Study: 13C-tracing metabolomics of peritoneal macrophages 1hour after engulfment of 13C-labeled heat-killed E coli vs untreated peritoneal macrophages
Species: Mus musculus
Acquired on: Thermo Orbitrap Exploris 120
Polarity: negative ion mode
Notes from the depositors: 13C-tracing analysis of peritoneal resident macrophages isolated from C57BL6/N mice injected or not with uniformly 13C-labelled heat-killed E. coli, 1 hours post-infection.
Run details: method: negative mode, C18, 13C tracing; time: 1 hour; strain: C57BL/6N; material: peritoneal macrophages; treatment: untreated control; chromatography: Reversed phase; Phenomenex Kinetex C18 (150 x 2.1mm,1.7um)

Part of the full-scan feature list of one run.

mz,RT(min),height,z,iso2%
259.082,2.72,1.4e5,-,-
768.528,2.72,1.4e5,-,-
390.295,2.72,1.4e5,-,-
203.056,2.72,1.4e5,-,-
215.129,2.72,1.3e5,-,-
134.047,2.72,1.2e5,-,-
367.358,2.72,3.2e5,1,-
283.119,2.72,1.5e5,-,-
152.002,2.72,1.1e5,-,-
405.286,2.72,1.1e5,-,-
729.508,2.72,1.0e5,-,-
367.254,2.72,9.1e4,-,-
501.435,2.73,1.6e5,-,-
393.296,2.73,1.4e5,-,-
306.201,2.73,1.3e5,-,-
241.145,2.73,1.3e5,-,-
501.362,2.73,1.2e5,-,-
297.244,2.73,6.5e5,1,-
261.985,2.73,1.5e5,-,-
175.061,2.73,1.1e5,-,-
328.184,2.73,1.4e5,-,-
235.137,2.73,9.9e4,-,-
862.554,2.74,5.3e5,1,-
759.538,2.74,1.7e5,-,-
314.168,2.74,1.6e5,-,-
369.267,2.74,1.4e5,-,-
95.952,2.74,1.1e5,-,-
285.134,2.74,9.8e4,-,-
137.987,2.74,9.4e4,-,-
294.183,2.74,1.3e5,-,-
802.559,2.74,1.3e5,-,-
65.014,2.74,1.0e5,-,-
245.067,2.74,9.3e4,-,-
135.945,2.74,9.2e4,-,-
469.293,2.74,8.5e4,-,-
390.329,2.75,1.8e5,-,-
728.524,2.75,1.4e5,-,-
457.317,2.75,1.3e5,-,-
821.567,2.75,1.2e5,-,-
275.114,2.75,1.2e5,-,-
115.076,2.75,9.1e4,-,-
240.077,2.75,9.0e4,-,-
506.289,2.75,1.9e5,-,-
114.020,2.75,1.5e5,-,-
160.070,2.75,1.4e5,-,-
783.519,2.75,1.4e5,-,-
716.524,2.76,7.0e5,-,-
389.287,2.76,2.9e5,-,-
431.320,2.76,1.5e5,-,-
389.347,2.76,1.4e5,-,-
611.330,2.76,1.3e5,-,-
283.137,2.76,1.3e5,-,-
387.202,2.76,9.6e4,-,-
211.098,2.76,8.2e4,-,-
315.181,2.76,1.2e5,-,-
143.108,2.76,1.0e5,-,-
619.434,2.77,8.9e4,-,-
265.143,2.77,8.9e4,-,-
185.075,2.77,1.8e5,-,-
79.957,2.77,1.6e5,-,-
183.012,2.77,1.3e5,-,-
197.082,2.77,1.1e5,-,-
373.187,2.77,8.5e4,-,-
299.259,2.78,6.5e5,1,-
127.076,2.78,1.4e5,-,-
788.524,2.78,1.4e5,-,-
299.114,2.78,1.1e5,-,-
349.275,2.78,1.8e5,-,-
687.579,2.78,1.6e5,-,-
126.905,2.78,1.3e5,-,-
824.580,2.78,1.1e5,-,-
301.166,2.78,1.0e5,-,-
261.098,2.78,1.0e5,-,-
533.420,2.78,9.0e4,-,-
715.492,2.78,7.7e4,-,-
767.521,2.78,2.7e5,-,-
203.093,2.78,1.2e5,-,-
305.216,2.78,1.2e5,-,-
405.286,2.78,1.0e5,-,-
342.199,2.78,9.3e4,-,-
303.109,2.78,8.2e4,-,-
793.536,2.79,2.5e5,-,-
178.067,2.79,1.5e5,-,-
429.214,2.79,1.2e5,-,-
271.192,2.79,1.2e5,-,-
269.103,2.79,1.1e5,-,-
466.310,2.79,1.0e5,-,-
461.349,2.79,9.5e4,-,-
223.028,2.79,1.9e5,-,-
397.254,2.79,1.6e5,-,-
229.145,2.79,1.5e5,-,-
872.695,2.79,1.4e5,-,-
390.295,2.79,1.3e5,-,-
331.176,2.79,1.3e5,-,-
313.078,2.80,2.1e5,-,-
473.367,2.80,1.9e5,-,-
784.516,2.80,1.3e5,-,-
715.610,2.80,1.3e5,-,-
199.134,2.80,1.2e5,-,-
700.500,2.80,1.2e5,-,-
